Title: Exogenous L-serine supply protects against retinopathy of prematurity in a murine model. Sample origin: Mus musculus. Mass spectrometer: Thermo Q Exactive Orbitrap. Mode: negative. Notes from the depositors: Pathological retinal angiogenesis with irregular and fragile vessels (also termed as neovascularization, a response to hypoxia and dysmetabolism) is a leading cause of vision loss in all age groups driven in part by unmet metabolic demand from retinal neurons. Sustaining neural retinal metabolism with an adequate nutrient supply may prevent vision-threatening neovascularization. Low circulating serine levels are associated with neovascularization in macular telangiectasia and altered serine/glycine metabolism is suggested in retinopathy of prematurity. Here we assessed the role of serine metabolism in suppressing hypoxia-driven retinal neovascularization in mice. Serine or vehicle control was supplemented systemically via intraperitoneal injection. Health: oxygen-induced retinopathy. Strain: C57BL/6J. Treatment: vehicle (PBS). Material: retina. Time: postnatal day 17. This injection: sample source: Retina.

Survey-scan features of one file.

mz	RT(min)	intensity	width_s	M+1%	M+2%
106.0592	8.53	2.8e4	9	-	-
376.1126	8.53	2.2e4	9	-	-
150.0736	8.53	1.8e4	8	-	-
241.0373	8.53	1.7e4	20	-	-
195.0430	8.55	6.7e4	13	-	-
153.0290	8.55	3.1e4	13	-	-
203.8676	8.55	2.7e4	33	-	-
82.9597	8.55	1.7e4	18	-	-
172.0226	8.57	6.6e4	13	-	-
187.0961	8.57	6.3e4	9	-	-
205.8657	8.57	2.2e4	41	-	-
284.9398	8.57	1.6e4	14	-	-
136.0996	8.57	1.4e4	13	-	-
224.8764	8.57	1.3e4	5	-	-
323.0723	8.59	3.4e4	9	-	-
155.0447	8.59	3.3e4	9	-	-
151.0377	8.59	3.1e4	13	-	-
345.0219	8.59	1.3e4	8	-	-
340.0697	8.59	1.3e4	7	-	-
322.0078	8.62	6.6e4	8	-	-
214.8316	8.62	6.4e4	8	-	-
226.0378	8.62	3.8e4	9	-	-
321.0740	8.62	2.2e4	8	-	-
240.0535	8.62	2.0e4	10	-	-
216.8289	8.62	1.7e4	10	-	-
100.0391	8.62	1.6e4	16	-	-
328.0216	8.62	1.5e4	8	-	-
212.8334	8.64	6.4e4	8	-	-
105.0180	8.64	4.2e4	9	-	-
136.8614	8.66	4.8e4	5	-	-
225.7945	8.66	1.9e4	8	-	-
125.8977	8.68	1.0e5	15	-	-
126.9036	8.68	6.5e4	178	-	-
283.0673	8.68	5.9e4	8	12	-
115.0023	8.68	4.4e4	21	-	-
223.7971	8.68	3.6e4	8	-	-
221.7992	8.68	3.2e4	8	-	-
207.9994	8.68	1.9e4	8	-	-
184.9365	8.68	1.4e4	22	-	-
127.8959	8.70	6.8e4	12	-	-
186.0173	8.70	1.9e4	10	-	-
206.0010	8.70	1.7e4	7	-	-
106.0203	8.70	1.6e4	8	-	-
335.0483	8.72	6.4e4	7	-	-
166.0118	8.72	2.5e4	10	-	-
106.0594	8.72	2.2e4	51	-	-
168.0167	8.72	1.7e4	8	-	-
224.9784	8.72	1.5e4	8	-	-
222.0428	8.75	2.7e4	12	-	-
180.0322	8.80	1.4e4	15	-	-
111.0074	8.82	1.0e5	26	-	-
208.9845	8.82	7.6e4	27	-	-
93.0446	8.82	5.9e4	8	-	-
133.0128	8.82	5.8e4	26	-	-
189.0390	8.82	3.0e4	8	-	-
203.0915	8.82	1.8e4	12	-	-
91.0289	8.84	1.0e5	12	-	-
173.8276	8.84	4.4e4	15	-	-
175.0613	8.84	3.9e4	18	-	-
112.9867	8.84	2.6e4	30	-	-
275.0696	8.84	1.2e4	15	-	-
75.0075	8.89	5.8e4	11	-	-
103.0024	8.89	5.8e4	10	-	-
132.0288	8.89	4.1e4	8	-	-
173.0029	8.89	2.9e4	15	-	-
376.1172	8.89	2.7e4	11	-	-
243.0263	8.89	2.3e4	18	-	-
152.8822	8.89	2.1e4	15	-	-
290.0870	8.89	2.0e4	7	-	-
117.0179	8.89	1.8e4	16	-	-
150.8852	8.89	1.6e4	15	-	-
119.0336	8.89	1.6e4	8	-	-
108.9007	8.89	1.5e4	15	-	-
319.0065	8.89	1.5e4	24	-	-
239.0023	8.91	1.0e5	10	-	-
241.0292	8.91	4.7e4	19	-	-
185.0111	8.91	3.6e4	7	-	-
155.0448	8.91	2.8e4	21	-	-
194.9953	8.91	1.5e4	8	-	-
135.8933	8.91	1.4e4	23	-	-
268.7998	8.91	1.4e4	8	-	-
130.9559	8.91	1.4e4	18	-	-
307.0659	8.93	5.9e4	11	16	-
252.9774	8.93	4.7e4	20	-	-
146.8653	8.93	4.1e4	10	-	-
336.8974	8.93	3.6e4	8	24	-
276.9767	8.93	3.6e4	9	-	-
144.8682	8.93	3.5e4	11	-	-
316.9797	8.93	3.4e4	7	-	-
329.9212	8.93	2.9e4	8	-	-
311.9108	8.93	2.4e4	8	-	-
238.0060	8.93	2.3e4	10	-	-
96.9208	8.93	2.3e4	14	-	-
259.9196	8.93	2.1e4	7	-	-
173.0552	8.93	1.6e4	11	-	-
440.9911	8.93	1.4e4	10	-	-
289.9074	8.93	1.2e4	9	-	-
159.0760	8.93	1.2e4	8	-	-
134.8352	8.93	1.2e4	18	-	-
174.9454	8.93	1.2e4	7	-	-
